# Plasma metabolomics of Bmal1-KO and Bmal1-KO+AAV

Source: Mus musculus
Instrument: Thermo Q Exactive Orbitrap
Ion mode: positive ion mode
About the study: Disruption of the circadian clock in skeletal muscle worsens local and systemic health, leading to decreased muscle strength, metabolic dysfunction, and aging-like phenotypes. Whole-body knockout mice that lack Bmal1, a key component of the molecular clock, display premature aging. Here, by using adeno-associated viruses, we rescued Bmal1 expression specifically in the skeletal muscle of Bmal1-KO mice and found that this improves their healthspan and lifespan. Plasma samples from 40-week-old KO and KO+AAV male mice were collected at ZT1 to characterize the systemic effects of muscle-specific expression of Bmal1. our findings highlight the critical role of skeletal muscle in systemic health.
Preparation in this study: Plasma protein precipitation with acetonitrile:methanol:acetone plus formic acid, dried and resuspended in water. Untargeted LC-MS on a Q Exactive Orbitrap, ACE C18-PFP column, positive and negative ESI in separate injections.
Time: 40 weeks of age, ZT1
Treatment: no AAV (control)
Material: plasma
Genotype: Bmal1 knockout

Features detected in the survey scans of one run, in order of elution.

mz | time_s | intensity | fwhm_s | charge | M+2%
99.014 | 901 | 1.5e5 | 9 | - | -
371.357 | 902 | 2.8e5 | 42 | - | -
275.257 | 902 | 2.1e5 | 3 | 1 | -
285.289 | 902 | 1.7e5 | 3 | 1 | -
333.299 | 902 | 4.0e5 | 5 | - | -
84.064 | 902 | 2.3e5 | 4 | - | -
151.096 | 903 | 7.8e5 | 5 | 1 | -
269.246 | 903 | 1.1e5 | 17 | - | -
89.507 | 903 | 6.8e5 | 2 | - | -
299.257 | 904 | 1.6e5 | 6 | 1 | -
182.985 | 904 | 9.5e5 | 54 | - | -
756.552 | 904 | 3.3e5 | 39 | - | -
828.549 | 904 | 2.8e5 | 40 | - | -
141.958 | 905 | 2.8e5 | 41 | - | -
757.555 | 905 | 1.7e5 | 37 | - | -
829.552 | 906 | 1.4e5 | 42 | - | -
90.507 | 906 | 1.7e5 | 5 | - | -
421.293 | 907 | 1.9e5 | 3 | 1 | -
241.215 | 907 | 1.9e5 | 8 | - | -
89.507 | 908 | 6.0e5 | 4 | - | -
109.023 | 908 | 4.6e5 | 43 | - | -
153.091 | 908 | 1.1e5 | 65 | - | -
110.522 | 908 | 6.0e5 | 59 | - | -
155.106 | 908 | 2.1e5 | 34 | - | -
146.980 | 908 | 1.6e5 | 108 | - | -
188.128 | 908 | 1.3e5 | 3 | - | -
156.042 | 908 | 1.0e5 | 11 | - | -
154.990 | 908 | 3.3e5 | 51 | - | -
172.133 | 908 | 2.6e5 | 3 | 1 | -
379.283 | 908 | 5.1e5 | 3 | 1 | -
90.507 | 908 | 1.7e5 | 3 | - | -
129.127 | 909 | 1.2e5 | 7 | - | -
417.335 | 909 | 3.3e5 | 3 | 1 | -
403.231 | 909 | 1.8e5 | 3 | 1 | -
304.247 | 909 | 1.6e5 | 3 | 1 | -
287.221 | 909 | 1.2e5 | 3 | 1 | -
111.117 | 909 | 6.6e5 | 3 | 1 | -
107.070 | 910 | 3.2e5 | 6 | - | -
289.273 | 910 | 2.1e5 | 6 | - | -
311.255 | 910 | 1.3e5 | 6 | 1 | -
306.299 | 911 | 1.6e5 | 6 | - | -
89.507 | 912 | 6.1e5 | 6 | - | -
576.401 | 912 | 1.5e5 | 5 | - | -
144.982 | 912 | 3.4e5 | 107 | - | -
704.576 | 913 | 3.2e5 | 66 | - | -
135.116 | 913 | 1.3e5 | 16 | - | -
205.105 | 914 | 8.4e5 | 3 | 2 | -
281.246 | 914 | 2.9e5 | 3 | 1 | -
206.105 | 914 | 2.4e5 | 3 | 2 | -
217.632 | 914 | 1.6e5 | 4 | 2 | -
123.117 | 914 | 1.5e5 | 5 | - | -
121.101 | 914 | 1.4e5 | 15 | - | -
409.202 | 914 | 1.2e5 | 3 | 1 | 26
382.243 | 914 | 4.7e5 | 2 | 2 | -
226.120 | 914 | 3.3e5 | 3 | - | -
226.618 | 914 | 3.0e5 | 3 | 2 | -
188.000 | 914 | 1.2e5 | 3 | - | -
109.101 | 914 | 1.5e5 | 26 | - | -
377.265 | 914 | 1.1e5 | 2 | - | -
179.179 | 914 | 1.1e5 | 3 | - | -
246.131 | 914 | 3.5e5 | 3 | 2 | -
247.131 | 914 | 2.1e5 | 3 | - | -
520.339 | 915 | 2.0e5 | 1 | 1 | -
300.289 | 915 | 3.3e5 | 3 | 1 | -
540.446 | 915 | 1.9e5 | 6 | 1 | -
703.573 | 916 | 7.3e5 | 66 | - | -
510.390 | 916 | 3.7e5 | 7 | 1 | -
834.597 | 916 | 8.9e5 | 88 | 1 | 26
89.507 | 916 | 5.2e5 | 3 | - | -
280.263 | 916 | 4.6e5 | 3 | 1 | -
405.299 | 917 | 1.5e5 | 3 | 1 | -
89.507 | 918 | 5.8e5 | 2 | - | -
97.515 | 918 | 1.8e5 | 58 | - | -
113.964 | 918 | 1.7e5 | 49 | - | -
99.014 | 918 | 1.6e5 | 40 | - | -
100.510 | 918 | 1.4e5 | 64 | - | -
98.014 | 919 | 1.8e5 | 68 | - | -
496.419 | 920 | 3.4e5 | 6 | 1 | -
89.507 | 921 | 5.8e5 | 4 | - | -
90.507 | 921 | 1.6e5 | 9 | - | -
263.236 | 924 | 5.1e5 | 3 | 1 | -
337.273 | 924 | 3.1e5 | 3 | 1 | -
205.105 | 924 | 1.8e5 | 2 | 2 | -
225.618 | 924 | 1.6e5 | 3 | 2 | -
245.226 | 924 | 1.1e5 | 3 | 1 | -
452.393 | 925 | 6.2e5 | 7 | 1 | 5
326.304 | 925 | 3.7e5 | 5 | 1 | -
90.507 | 926 | 1.7e5 | 9 | - | -
303.231 | 926 | 3.1e5 | 3 | - | -
650.437 | 927 | 1.2e5 | 9 | 1 | -
89.507 | 927 | 5.3e5 | 1 | - | -
520.339 | 927 | 1.8e5 | 1 | - | -
228.232 | 928 | 1.5e5 | 4 | 1 | -
352.320 | 928 | 2.2e5 | 4 | 1 | -
226.158 | 928 | 1.1e5 | 3 | - | -
111.522 | 929 | 2.2e5 | 126 | - | -
89.507 | 929 | 5.4e5 | 1 | - | -
560.367 | 929 | 3.2e5 | 6 | 1 | -
408.367 | 930 | 8.6e5 | 7 | 1 | 4
89.507 | 930 | 5.1e5 | 2 | - | -
